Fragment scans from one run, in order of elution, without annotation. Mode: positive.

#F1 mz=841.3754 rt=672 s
+++ 40-100%:
226.9488; 568.3076; 567.2999; 839.5399; 634.8771; 566.8821; 447.2456
++ 10-40%:
430.9077; 711.4918; 216.9263; 364.1177; 770.8506; 838.5872; 569.2991

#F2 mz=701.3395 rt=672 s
+++ 40-100%:
226.9491; 430.9121; 699.4592; 158.9628; 359.1528; 362.9271
++ 10-40%:
519.3489; 426.3041; 669.4353; 500.9107; 520.3446; 431.9149; 566.8838; 202.1725

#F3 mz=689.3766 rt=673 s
+++ 40-100%:
687.4861
++ 10-40%:
686.4760; 685.4589; 257.1008; 271.0766; 418.3263; 125.1088; 420.8739; 452.2960; 122.1003; 226.9515; 421.2503; 431.2718; 279.1359

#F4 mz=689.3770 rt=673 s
+++ 40-100%:
687.4921
++ 10-40%:
685.4346; 686.4433; 686.5071; 226.9516; 150.1297
+ 0-10%:
257.0936; 481.3517; 200.9526; 331.1973; 271.1037; 349.1899; 488.8918; 601.2884

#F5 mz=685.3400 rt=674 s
+++ 40-100%:
683.4342
++ 10-40%:
669.4849; 682.5056; 492.1067; 197.0622; 187.1593; 143.0855
+ 0-10%:
152.1282; 669.0903; 448.2354; 193.1600; 243.1417; 647.5265; 150.1248

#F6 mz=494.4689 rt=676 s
+++ 40-100%:
455.3112; 226.9515; 457.3450
++ 10-40%:
456.3137; 242.2791; 492.5356; 270.3167; 492.2923; 268.2899; 491.5136; 491.5436; 455.1280; 425.1365; 362.9253

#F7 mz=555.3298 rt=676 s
+++ 40-100%:
497.2789; 498.2755
++ 10-40%:
301.2133; 553.3692; 552.3588; 552.6135; 553.3209; 480.5121; 441.2133; 499.2767; 107.9685; 226.9460; 516.2849; 497.3419

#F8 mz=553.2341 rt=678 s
+++ 40-100%:
497.2780
++ 10-40%:
498.2807; 551.3544
+ 0-10%:
550.6278; 499.2828; 551.6259; 441.2225; 265.9640; 538.3187; 385.1584; 301.2079; 550.4092; 551.0267; 497.3965

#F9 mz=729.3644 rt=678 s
+++ 40-100%:
455.2754; 727.4642; 456.2773
++ 10-40%:
685.4211; 686.4295
+ 0-10%:
617.4532; 226.9487; 457.2861; 291.2430; 725.5334; 173.0283; 726.5708; 151.1090; 190.9677

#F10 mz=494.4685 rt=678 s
+++ 40-100%:
492.5428; 455.3111; 226.9504
++ 10-40%:
491.5338; 266.1240; 381.8017; 155.1520; 256.2648; 364.1720; 354.2089; 354.1565; 224.0533; 270.3109; 206.8396

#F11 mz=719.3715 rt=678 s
+++ 40-100%:
717.5275; 715.5177; 716.5259; 705.5024
++ 10-40%:
451.3069; 706.5103; 226.9480; 465.3006; 521.3475; 469.3236; 319.2238; 379.1834; 470.3262; 535.3685

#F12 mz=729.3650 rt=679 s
+++ 40-100%:
455.2753; 727.4587
++ 10-40%:
456.2787
+ 0-10%:
727.5769; 645.4872; 725.4663; 604.3906; 362.9256; 430.9158; 726.5220; 447.2473; 727.3587; 468.2881; 477.2558

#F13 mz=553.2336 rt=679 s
+++ 40-100%:
497.2782; 551.3565; 498.2807
++ 10-40%:
499.2844; 550.6269
+ 0-10%:
464.5206; 551.6352; 550.0741; 282.3204; 441.2127; 474.5091; 171.0577; 550.7183; 317.7642

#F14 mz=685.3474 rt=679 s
+++ 40-100%:
683.4338
++ 10-40%:
205.1175; 683.5524; 665.5010
+ 0-10%:
215.1030; 226.9501; 647.5090; 649.5077; 128.1137; 262.8233; 667.7372; 127.1090; 682.4924; 646.4733

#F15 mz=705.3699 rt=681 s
+++ 40-100%:
703.4870
++ 10-40%:
430.9147; 226.9491; 702.4697; 701.4705; 498.8994; 362.9246; 702.4620; 158.9604; 702.5131; 566.8873; 435.3099
+ 0-10%:
467.2682; 685.4825

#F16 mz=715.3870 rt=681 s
+++ 40-100%:
712.5800; 713.5120; 711.4202; 191.1025; 433.2601; 713.5931; 413.3026; 465.2982; 326.3039; 713.4305; 137.0618; 237.2241; 617.3937
++ 10-40%:
321.2390

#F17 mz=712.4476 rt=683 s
+++ 40-100%:
710.5662; 139.0706; 709.5043; 709.5462; 461.2629; 177.0919; 473.2976; 712.4375; 175.0710; 687.4557; 627.4579; 171.1493; 289.2505; 455.3504

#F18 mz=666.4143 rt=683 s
+++ 40-100%:
663.4177; 631.5053; 226.9480; 664.4251; 135.1127; 647.5101; 175.0983; 191.1113; 430.9114; 187.1026; 663.4594; 583.4254; 147.1149; 650.5262

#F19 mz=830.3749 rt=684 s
+++ 40-100%:
556.3063; 218.9159; 664.4236; 388.2484; 690.5212; 828.6661; 828.7388; 226.9508; 554.2956; 558.3033; 531.3691; 759.8125; 184.8827; 542.9350

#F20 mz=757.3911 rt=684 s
+++ 40-100%:
755.5094; 755.4534
++ 10-40%:
226.9505; 436.2455; 755.5931; 754.5868; 481.2916; 708.5245; 690.4996; 754.5062; 753.5007; 391.2651; 689.5070; 108.0846

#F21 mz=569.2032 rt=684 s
+++ 40-100%:
226.9532; 362.9226; 158.9622; 430.9164
++ 10-40%:
499.9248; 522.5718; 520.5786; 160.0456; 218.1188; 364.9248; 416.3325; 497.3078; 499.2478; 527.4365

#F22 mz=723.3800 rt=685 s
+++ 40-100%:
721.5022; 331.2215; 379.2200
++ 10-40%:
365.2047; 380.2217; 719.4870; 557.3538; 417.2711; 557.3246; 189.0842; 447.8994; 451.2721; 332.2284; 378.2085

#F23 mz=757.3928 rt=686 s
+++ 40-100%:
755.5209; 481.2867
++ 10-40%:
482.2874; 754.5016; 755.4406; 483.2982; 226.9521; 486.9120; 370.1694; 710.4769; 337.1006; 453.2524
+ 0-10%:
265.9600; 328.2289

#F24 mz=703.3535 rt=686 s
+++ 40-100%:
701.4733; 226.9485
++ 10-40%:
430.9109; 685.4749; 362.9235; 359.1637; 601.4219; 631.4286; 701.3953; 498.9062; 686.4856; 534.3952; 467.3112; 602.4175

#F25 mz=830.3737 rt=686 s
+++ 40-100%:
556.3053; 282.0698
++ 10-40%:
171.1182; 555.3322; 165.0606; 690.5005; 764.4991; 557.3155; 665.4308; 122.0948; 489.3210; 229.1964; 827.5292; 481.2714

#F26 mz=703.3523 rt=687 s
+++ 40-100%:
701.4745
++ 10-40%:
226.9514; 430.9148; 685.4738; 498.9008; 701.3988; 359.1577
+ 0-10%:
577.3823; 686.4811; 362.9295; 319.2202; 312.2132; 537.9250; 672.4717

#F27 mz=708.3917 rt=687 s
+++ 40-100%:
705.4991; 706.5160
++ 10-40%:
704.4929; 495.2674; 705.4092; 663.4587; 645.4678; 657.5101; 640.4136; 627.4634; 601.4379; 414.3047; 205.1248; 226.9594

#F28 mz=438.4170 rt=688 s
+++ 40-100%:
130.1560; 397.0056; 127.0376; 301.1852; 371.1634; 242.2853; 341.1212; 372.1690; 396.3280; 412.1415; 239.1565; 346.2413; 352.1869; 266.9597

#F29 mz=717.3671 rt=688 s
+++ 40-100%:
715.5268; 463.2807
++ 10-40%:
379.2221; 713.5015; 714.5093; 464.2859; 226.9505; 447.8951; 697.5165; 683.5037; 271.0783; 714.5925; 715.4317
+ 0-10%:
311.1704

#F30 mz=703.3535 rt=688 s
+++ 40-100%:
701.4727; 226.9504
++ 10-40%:
158.9601; 685.4853; 701.3919; 430.9117; 498.9249; 687.4785; 686.4774; 359.1625; 362.9237; 566.8929; 498.8911; 447.2560

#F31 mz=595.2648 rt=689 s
+++ 40-100%:
525.2803; 369.2122
++ 10-40%:
593.3268; 592.4720; 410.2895; 158.9650; 355.0831; 270.2959; 593.6301; 388.8471; 226.9527; 548.2620; 254.2881; 277.2127

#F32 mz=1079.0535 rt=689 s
+++ 40-100%:
1077.2606
++ 10-40%:
226.9489; 357.0668; 265.9625; 886.7451; 542.9496; 355.0669; 158.9689; 626.3820; 385.1695; 447.1254; 497.3928
+ 0-10%:
419.3144; 945.6412

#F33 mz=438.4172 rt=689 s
+++ 40-100%:
214.2583; 435.2101; 251.2101; 226.9552; 368.9540; 243.1207; 300.9710; 371.1541; 395.3381; 217.1005; 277.0602; 301.9107; 304.9956; 345.4049

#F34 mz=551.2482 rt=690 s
+++ 40-100%:
481.2613; 254.2828; 308.2185; 151.1339; 261.2201; 485.4435; 501.3723; 549.3676; 243.9415; 284.3208; 549.1241; 482.2739; 427.2561; 93.0804

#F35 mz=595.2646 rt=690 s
+++ 40-100%:
525.2814; 593.3581; 566.3082; 244.1425; 388.8332; 226.9559; 143.0788; 461.9128
++ 10-40%:
513.2306; 259.0826; 470.2594; 526.3351; 325.0816; 408.2404

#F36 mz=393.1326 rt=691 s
+++ 40-100%:
151.0968; 391.2632; 279.1533; 352.2419; 391.1568; 172.1134; 255.2115; 288.9825; 226.9456; 390.2760; 391.2188

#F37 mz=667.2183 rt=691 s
+++ 40-100%:
549.2792; 593.2758; 491.2052; 226.9536; 504.2442; 595.3284; 550.2802; 663.4869
++ 10-40%:
665.4380; 311.2883; 449.2533; 665.4985; 503.2441; 622.3165

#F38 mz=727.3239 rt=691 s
+++ 40-100%:
455.2745; 724.5272; 685.4387
++ 10-40%:
725.5406; 723.5342; 456.2801; 687.4356; 665.5106; 231.0951; 686.4366; 711.4985; 510.3867; 603.3998; 349.2197

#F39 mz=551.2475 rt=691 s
+++ 40-100%:
464.5265; 548.4168; 446.4301; 504.2577; 549.4691; 482.2453; 481.2650; 355.2508; 296.3076; 503.2442; 254.2847; 347.1776; 497.2856; 136.1154

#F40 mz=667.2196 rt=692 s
+++ 40-100%:
503.2442; 593.2748; 549.2855; 621.3040; 491.2051; 504.2438
++ 10-40%:
622.3129; 550.2899; 594.2744; 448.2581; 407.2208; 595.3118; 430.9105; 362.9266

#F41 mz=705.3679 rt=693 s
+++ 40-100%:
703.4878; 226.9508; 158.9656; 702.4808; 430.9126
++ 10-40%:
701.4672; 362.9234; 521.3568; 607.4032; 283.1739; 673.4843; 663.5009; 360.1620; 393.1525

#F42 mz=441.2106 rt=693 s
+++ 40-100%:
438.5008; 439.5067
++ 10-40%:
315.1521
+ 0-10%:
439.1866; 368.2885; 218.1215; 438.7869; 300.1563; 378.3533; 275.1090; 305.1583; 283.3078; 371.1503; 399.1802

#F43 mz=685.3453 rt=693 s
+++ 40-100%:
683.4340
++ 10-40%:
589.4178; 137.0573; 551.3924; 139.0738; 671.5002; 257.2342; 649.5201; 411.2886; 589.4763; 590.4246; 169.0573; 189.0835; 681.4434

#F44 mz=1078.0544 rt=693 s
+++ 40-100%:
355.0664; 358.0627; 342.0080; 356.0654; 432.1098; 430.9114; 1063.5103; 343.0214; 158.9623; 299.0817; 651.1723; 267.0045; 751.3285; 300.0586

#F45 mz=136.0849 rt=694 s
+++ 40-100%:
121.0880
++ 10-40%:
106.0654; 122.0895; 107.0709; 120.0797; 119.0616; 134.0938; 132.0765; 117.0402

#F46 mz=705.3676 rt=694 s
+++ 40-100%:
226.9498; 703.4899; 673.4718; 701.5323; 701.4715
++ 10-40%:
701.6309; 281.1266; 158.9634; 159.9701; 294.9327; 362.9298; 430.9159; 568.9008; 108.0825

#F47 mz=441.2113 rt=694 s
+++ 40-100%:
438.5024; 439.5065
++ 10-40%:
438.2424; 399.2488; 242.2866; 439.2493; 169.0420
+ 0-10%:
371.2248; 351.2013; 284.3037; 337.1268; 243.2880; 129.9879; 275.1072

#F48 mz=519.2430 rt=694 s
+++ 40-100%:
175.0750; 517.3694
++ 10-40%:
517.3344; 270.3105; 517.2189; 455.3046; 516.5418; 516.3706; 413.3051; 421.2025; 420.9738; 107.0816; 281.0620; 317.9102

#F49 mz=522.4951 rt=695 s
+++ 40-100%:
519.3412; 520.3480
++ 10-40%:
520.5764; 175.0730; 276.1731
+ 0-10%:
108.0846; 122.0988; 191.1138; 489.4320; 456.3172; 485.8158; 503.3029; 226.9550; 385.0207

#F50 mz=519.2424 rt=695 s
+++ 40-100%:
517.3709; 175.0751
++ 10-40%:
517.3132; 517.2163; 414.3105; 271.2975; 294.9977; 452.9331; 279.1771; 270.3213; 436.0404; 232.1281; 447.3900; 517.4218

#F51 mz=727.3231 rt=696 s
+++ 40-100%:
455.2733; 725.5359; 724.5124; 685.4343; 557.3525; 725.5934; 723.5336; 723.4934
++ 10-40%:
664.4890; 687.4464; 725.4893; 457.2935; 686.4355; 669.4821

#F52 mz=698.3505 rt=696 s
+++ 40-100%:
426.2766; 430.9111; 226.9511; 695.4838; 566.8890
++ 10-40%:
362.9215; 696.6548; 417.2738; 445.3174; 397.3065; 311.2941; 634.8784; 277.0804; 446.2753

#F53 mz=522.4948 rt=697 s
+++ 40-100%:
519.2014; 270.2399; 175.0225; 520.4355; 520.1962; 518.7098; 519.2598; 226.8923; 519.4200; 520.6846; 270.2144; 441.7171
++ 10-40%:
353.1726; 271.2521

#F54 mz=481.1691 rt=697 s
+++ 40-100%:
441.1690; 442.1733
++ 10-40%:
265.1884; 267.2172; 275.0300; 285.2223; 433.1661; 364.0644; 417.0622; 478.3713; 327.0103; 479.1203; 111.0827; 226.8878

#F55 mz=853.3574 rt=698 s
+++ 40-100%:
226.8879; 574.1240; 573.1190; 853.3569; 495.4262; 287.1233; 624.2717; 579.1443
++ 10-40%:
494.4231; 715.3381; 841.3338; 184.8367; 580.1469; 851.2949

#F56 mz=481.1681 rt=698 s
+++ 40-100%:
441.1721; 442.1678
++ 10-40%:
226.8979; 274.8679; 279.1094; 284.2515; 460.9250; 384.4648; 375.0824; 433.2158; 208.9797; 433.2730; 439.2151; 192.0547

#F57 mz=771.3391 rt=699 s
+++ 40-100%:
430.7940; 226.8887; 498.7574; 362.8286; 769.2961; 713.3072; 769.3309; 705.3059
++ 10-40%:
653.3147; 769.5088; 371.0705; 205.0643; 295.1275; 706.3236

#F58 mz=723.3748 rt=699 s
+++ 40-100%:
721.3007; 685.2452
++ 10-40%:
557.2012; 719.3306; 719.6116; 686.2435; 121.0316; 721.4170; 720.3275; 678.3222; 263.0863; 184.0546; 405.1223; 721.2098

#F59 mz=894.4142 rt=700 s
+++ 40-100%:
574.1569; 862.3267; 863.3244
++ 10-40%:
575.1596; 864.3260; 226.8880; 854.2939; 273.1483; 852.2581; 576.1643; 892.3276; 853.2873; 227.1146; 891.2429

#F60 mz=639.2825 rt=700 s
+++ 40-100%:
637.2883; 226.8886; 216.8620
++ 10-40%:
163.1095; 570.1577; 363.8487; 145.0571; 311.2145; 184.0565; 397.1142; 432.6536; 177.0236; 122.0647; 191.0697

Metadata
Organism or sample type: Cyanobacteria
Acquired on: maXis
Preparation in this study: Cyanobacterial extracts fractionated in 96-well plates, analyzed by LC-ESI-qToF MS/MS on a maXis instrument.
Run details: method: LC-ESI-qToF MS/MS, maXis
Study: Cyanobacteria
